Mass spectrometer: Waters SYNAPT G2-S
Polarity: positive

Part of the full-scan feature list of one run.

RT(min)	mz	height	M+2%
0.39	679.4368	4.0e2	-
0.44	780.1364	1.0e3	-
0.44	335.1222	8.8e2	-
0.44	719.5264	4.6e2	-
0.44	549.4841	4.5e2	-
0.44	452.6076	4.4e2	-
0.44	577.1234	3.9e2	-
0.53	750.5326	5.5e2	-
0.53	271.1512	4.5e2	-
0.53	632.1131	4.2e2	-
0.53	215.8445	4.0e2	-
0.53	324.9857	3.5e2	-
0.58	283.0487	9.1e2	-
0.58	708.1241	7.5e2	-
0.58	365.2771	5.6e2	-
0.58	689.1895	4.9e2	-
0.64	839.6119	7.0e2	-
0.64	820.7377	3.9e2	-
0.72	845.7047	1.0e3	-
0.72	374.3396	6.4e2	-
0.72	813.5956	5.0e2	-
0.72	266.1961	3.8e2	-
0.72	498.2360	3.5e2	-
0.78	801.6286	9.3e2	-
0.78	822.7457	4.8e2	-
0.78	347.3120	4.5e2	-
0.86	551.5030	6.9e2	-
0.86	841.6464	5.0e2	-
0.86	365.1343	3.8e2	-
0.86	359.2386	3.5e2	-
0.92	551.4957	8.2e2	-
0.92	707.1169	6.9e2	-
0.92	811.6014	5.4e2	-
0.92	717.5077	4.9e2	-
0.92	751.5692	4.0e2	-
0.92	376.2170	3.0e2	-
1.00	709.1267	6.2e2	-
1.00	796.7335	5.1e2	-
1.00	760.5792	4.9e2	-
1.06	808.7352	3.6e2	-
1.26	750.5196	7.0e3	-
1.35	221.0819	5.6e3	-
1.35	133.0648	5.2e3	-
1.35	175.1479	4.7e3	-
1.35	145.1012	4.6e3	-
1.35	159.1168	3.6e3	-
1.35	227.1800	2.7e3	-
1.41	415.2493	5.1e3	-
1.49	311.2361	7.6e3	-
1.62	458.3589	5.3e3	-
1.85	810.5215	7.2e3	-
1.91	367.1555	6.3e3	-
2.00	539.2780	8.0e3	-
2.00	305.1562	7.8e3	-
2.00	261.1306	5.6e3	-
2.06	574.2185	7.9e3	-
2.06	288.2893	1.8e3	-
2.12	843.5097	2.8e3	-
2.12	357.2607	2.3e3	-
2.12	401.2861	2.3e3	-
2.12	683.4173	1.9e3	-
2.12	786.4504	1.4e3	-
2.12	377.2624	1.4e3	-
2.20	644.3736	7.6e3	-
2.20	795.5099	5.0e3	-
2.20	122.0238	2.7e3	-
2.20	323.1292	2.6e3	-
2.20	453.1665	2.6e3	-
2.20	418.2637	2.1e3	-
2.20	517.3319	2.0e3	-
2.20	761.4507	2.0e3	-
2.20	639.3920	2.0e3	-
2.20	445.3116	2.0e3	-
2.20	341.1812	2.0e3	-
2.20	664.4557	1.8e3	-
2.20	389.2293	1.4e3	-
2.20	727.4465	1.3e3	-
2.20	500.3772	1.3e3	-
2.26	824.5533	5.2e3	-
2.26	433.2819	3.8e3	-
2.26	202.1800	3.3e3	-
2.26	357.1587	3.3e3	-
2.26	389.1834	2.3e3	-
2.26	500.2368	2.3e3	-
2.26	605.3827	2.1e3	-
2.26	237.1340	1.9e3	-
2.26	381.1588	1.8e3	-
2.26	359.1748	1.7e3	-
2.26	816.4892	1.4e3	-
2.26	499.1508	1.4e3	-
2.26	412.1855	1.2e3	-
2.35	631.3141	5.7e3	-
2.35	414.2134	2.2e3	-
2.35	154.0498	2.0e3	-
2.35	316.2109	1.8e3	-
2.35	435.2048	1.6e3	-
2.35	374.2370	1.4e3	-
2.35	485.3567	1.2e3	-
2.41	721.5031	4.4e3	-
2.41	702.2971	2.4e3	-
